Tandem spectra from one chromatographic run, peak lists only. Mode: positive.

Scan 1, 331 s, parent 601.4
strong (>30%): 601.4 201.2 102.2 84.2
medium (5-30%): 401.3 283.2 183.2 165.2 154.1 100.1

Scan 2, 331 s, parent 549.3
strong (>30%): 549.3
medium (5-30%): 363.2 295.2 243.2 188.1 185.1 175.2 127.1 121.1 115.2

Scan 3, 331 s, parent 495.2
strong (>30%): 495.2 435.2 189.2
medium (5-30%): 309.2 188.1 138.1 126.2 121.1 84.2 70.2

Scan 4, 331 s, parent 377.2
strong (>30%): 377.2 189.2
medium (5-30%): 257.2 213.2 172.2 147.2 144.2 121.1 86.2 70.2

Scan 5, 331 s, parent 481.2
strong (>30%): 481.2 175.2
medium (5-30%): 295.2 188.1 138.1 121.1 115.2 112.2 86.2 70.2

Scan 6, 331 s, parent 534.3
strong (>30%): 534.3 490.3 185.1 184.1 127.1
medium (5-30%): 488.3 129.2 110.1 86.2 70.2

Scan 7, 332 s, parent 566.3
strong (>30%): 566.3 522.3 300.2 178.1 144.1 136.1 115.2 112.2 70.2
medium (5-30%): 206.1

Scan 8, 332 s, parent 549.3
strong (>30%): 549.3 127.1
medium (5-30%): 506.3 363.2 243.2 188.1 185.1 175.2 115.2 112.2

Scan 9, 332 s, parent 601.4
strong (>30%): 601.4 401.3 201.2 102.2 84.2
medium (5-30%): 399.2 283.2 183.2 165.2 100.2

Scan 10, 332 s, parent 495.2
strong (>30%): 495.2 189.2
medium (5-30%): 309.2 188.1 172.2 138.1 129.2 126.2 84.2 70.2

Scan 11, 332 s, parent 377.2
strong (>30%): 377.2 189.2
medium (5-30%): 257.2 213.2 185.2 147.2 144.2 126.2 121.1 86.2

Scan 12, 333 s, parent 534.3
strong (>30%): 534.3 490.3 185.1 184.1 127.1
medium (5-30%): 488.3 145.1 129.2 86.2 70.2

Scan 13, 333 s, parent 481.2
strong (>30%): 481.2 175.2
medium (5-30%): 361.2 295.2 188.1 138.1 121.1 115.2 112.2 70.2

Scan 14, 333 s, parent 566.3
strong (>30%): 566.3 522.3 300.2 178.1 144.1 136.1 115.2 112.2
medium (5-30%): 206.1 70.2

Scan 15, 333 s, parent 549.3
strong (>30%): 549.3
medium (5-30%): 363.2 344.2 295.2 243.2 188.1 175.2 127.1 115.2 112.2

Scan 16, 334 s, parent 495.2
strong (>30%): 495.2 189.2
medium (5-30%): 309.2 172.2 159.1 138.1 129.2 126.2 84.2 70.2

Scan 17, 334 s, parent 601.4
strong (>30%): 601.4 201.2 102.2 84.2
medium (5-30%): 401.3 283.2 183.2 165.2 100.1 86.2

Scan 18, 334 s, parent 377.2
strong (>30%): 377.2 189.2
medium (5-30%): 257.2 213.2 172.2 147.2 144.2 130.2 121.1 86.2

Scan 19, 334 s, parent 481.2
strong (>30%): 481.2 175.2
medium (5-30%): 361.2 295.2 188.1 138.1 121.1 115.2 112.2 70.2

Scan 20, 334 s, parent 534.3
strong (>30%): 534.3 490.3 185.1 184.1 127.1
medium (5-30%): 488.3 145.1 129.2 86.2 70.2

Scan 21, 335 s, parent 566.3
strong (>30%): 566.3 522.3 300.2 178.1 144.1 136.1 115.2 112.2 70.2
medium (5-30%): 206.1

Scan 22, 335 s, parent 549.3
strong (>30%): 549.3
medium (5-30%): 363.2 344.2 295.2 243.2 188.1 175.2 121.1 115.2 112.2

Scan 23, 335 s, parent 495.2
strong (>30%): 495.2 189.2
medium (5-30%): 493.5 309.2 188.1 172.2 138.1 126.2 84.2 70.2

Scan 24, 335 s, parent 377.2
strong (>30%): 377.2 189.2
medium (5-30%): 257.2 212.2 172.2 144.2 121.1 84.2
weak (<5%): 309.2 126.2

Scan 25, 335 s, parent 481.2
strong (>30%): 481.2 175.2
medium (5-30%): 300.2 295.2 188.1 159.1 121.1 115.2 112.2 70.2

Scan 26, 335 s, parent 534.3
strong (>30%): 534.3 490.3 185.1 184.1 127.1
medium (5-30%): 488.3 145.1 129.2 86.2 70.2

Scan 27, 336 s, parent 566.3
strong (>30%): 566.3 522.3 300.2 178.1 144.1 136.1 115.2 112.2
medium (5-30%): 206.1 70.2

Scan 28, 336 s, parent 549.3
strong (>30%): 549.3
medium (5-30%): 363.2 344.2 295.2 243.2 188.1 175.2 121.1 115.2 112.2

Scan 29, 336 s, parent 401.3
strong (>30%): 401.3 301.2 201.2 102.2 84.2
medium (5-30%): 183.2 182.1 165.2 112.1 100.1

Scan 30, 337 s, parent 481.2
strong (>30%): 481.2 175.2
medium (5-30%): 436.3 295.2 188.1 185.1 121.1 115.2 112.2 70.2

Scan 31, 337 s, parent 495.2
strong (>30%): 495.2 189.2
medium (5-30%): 309.2 188.1 172.2 138.1 129.2 126.2 84.2 70.2

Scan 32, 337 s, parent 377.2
strong (>30%): 377.2 189.2
medium (5-30%): 257.2 212.2 172.2 144.2 126.2 121.1 84.2
weak (<5%): 128.2

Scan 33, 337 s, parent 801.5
strong (>30%): 801.5 401.3 201.2
medium (5-30%): 301.2 283.2 183.2 166.1 102.2 84.2
weak (<5%): 129.2

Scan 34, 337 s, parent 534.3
strong (>30%): 534.3 490.3 185.1 184.1 127.1
medium (5-30%): 488.3 145.1 129.2 86.2 70.2

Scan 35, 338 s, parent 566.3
strong (>30%): 566.3 522.3 300.2 178.1 144.1 136.1 115.2 112.2
medium (5-30%): 206.1 70.2

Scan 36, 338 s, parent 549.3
strong (>30%): 549.3
medium (5-30%): 363.2 344.2 295.2 243.2 188.1 175.2 121.1 115.2 112.2

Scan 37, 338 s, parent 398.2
strong (>30%): 398.2 266.1 182.1
medium (5-30%): 248.1
weak (<5%): 194.1

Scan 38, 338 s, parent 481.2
strong (>30%): 481.2 175.2
medium (5-30%): 360.2 295.2 188.1 128.2 121.1 115.2 112.2 70.2

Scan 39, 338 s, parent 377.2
strong (>30%): 377.2 189.2
medium (5-30%): 257.2 212.2 172.2 147.2 144.2 130.2 121.1 84.2

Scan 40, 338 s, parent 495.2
strong (>30%): 495.2 189.2
medium (5-30%): 375.2 309.2 172.2 138.1 129.2 126.2 84.2 70.2

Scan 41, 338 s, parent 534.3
strong (>30%): 534.3 490.3 185.1 184.1 127.1
medium (5-30%): 488.3 277.2 145.1 129.2 70.2

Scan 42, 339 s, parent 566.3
strong (>30%): 566.3 522.3 300.2 178.1 144.1 136.1 112.2
medium (5-30%): 523.3 115.2 70.2

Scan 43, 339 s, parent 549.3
strong (>30%): 549.3
medium (5-30%): 363.2 344.2 295.2 243.2 188.1 175.2 121.1 115.2 112.2

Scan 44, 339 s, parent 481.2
strong (>30%): 481.2 175.2
medium (5-30%): 344.2 295.2 188.1 138.1 121.1 115.2 112.2 70.2

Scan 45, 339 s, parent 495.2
strong (>30%): 495.2 189.2
medium (5-30%): 309.2 159.1 138.1 129.2 126.2 109.2 84.2 70.2

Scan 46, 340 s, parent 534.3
strong (>30%): 534.3 490.3 185.1 184.1 127.1
medium (5-30%): 488.3 145.1 86.2
weak (<5%): 159.1 70.2

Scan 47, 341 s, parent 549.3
strong (>30%): 549.3
medium (5-30%): 363.2 344.2 295.2 243.2 188.1 175.2 121.1 115.2 112.2

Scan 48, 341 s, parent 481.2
strong (>30%): 481.2 175.2
medium (5-30%): 344.2 295.2 188.1 158.1 121.1 115.2 112.2 70.2

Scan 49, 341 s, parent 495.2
strong (>30%): 495.2 189.2
medium (5-30%): 309.2 138.1 129.2 126.2 84.2 70.2
weak (<5%): 115.2 109.2

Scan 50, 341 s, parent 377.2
strong (>30%): 377.2 189.2
medium (5-30%): 257.2 212.2 144.2 130.2 121.1 84.2
weak (<5%): 126.2

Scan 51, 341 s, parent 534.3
strong (>30%): 534.3 490.3 185.1 184.1 127.1
medium (5-30%): 488.3 145.1
weak (<5%): 255.2 199.2 159.1

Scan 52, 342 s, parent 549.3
strong (>30%): 549.3
medium (5-30%): 363.2 344.2 295.2 243.2 188.1 175.2 121.1 115.2 112.2

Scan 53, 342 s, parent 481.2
strong (>30%): 481.2 175.2
medium (5-30%): 344.2 295.2 188.1 158.1 121.1 115.2 112.2 70.2

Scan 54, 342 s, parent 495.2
strong (>30%): 495.2 189.2
medium (5-30%): 375.2 309.2 188.1 159.1 138.1 126.2 109.2 84.2

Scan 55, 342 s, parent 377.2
strong (>30%): 377.2 189.2
medium (5-30%): 257.2 144.2 126.2 121.1 84.2
weak (<5%): 309.2 212.2

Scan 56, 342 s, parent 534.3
strong (>30%): 534.3 490.3 185.1 184.1 127.1
medium (5-30%): 488.3 145.1 86.2 70.2
weak (<5%): 113.2

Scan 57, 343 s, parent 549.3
strong (>30%): 549.3
medium (5-30%): 363.2 344.2 295.2 243.2 188.1 175.2 121.1 115.2 112.2

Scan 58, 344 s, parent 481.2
strong (>30%): 481.2 175.2
medium (5-30%): 344.2 295.2 188.1 138.1 121.1 115.2 112.2 70.2

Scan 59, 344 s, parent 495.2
strong (>30%): 495.2 189.2
medium (5-30%): 375.2 309.2 172.2 138.1 129.2 126.2 109.2 84.2

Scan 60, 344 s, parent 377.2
strong (>30%): 377.2 189.2
medium (5-30%): 257.2 212.2 144.2 126.2 121.1 84.2

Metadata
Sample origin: Streptomyces sp.
Medium: R5A
Strain: SCSIO 001680 (strain 63)
Material: culture supernatant and cell pellet extract
Method: positive mode LC-MS/MS
Time: 6 days
Study: Streptomyces sp. SCSIO 001680 associated with nudibranch
Keywords: streptomyces metablom
Repository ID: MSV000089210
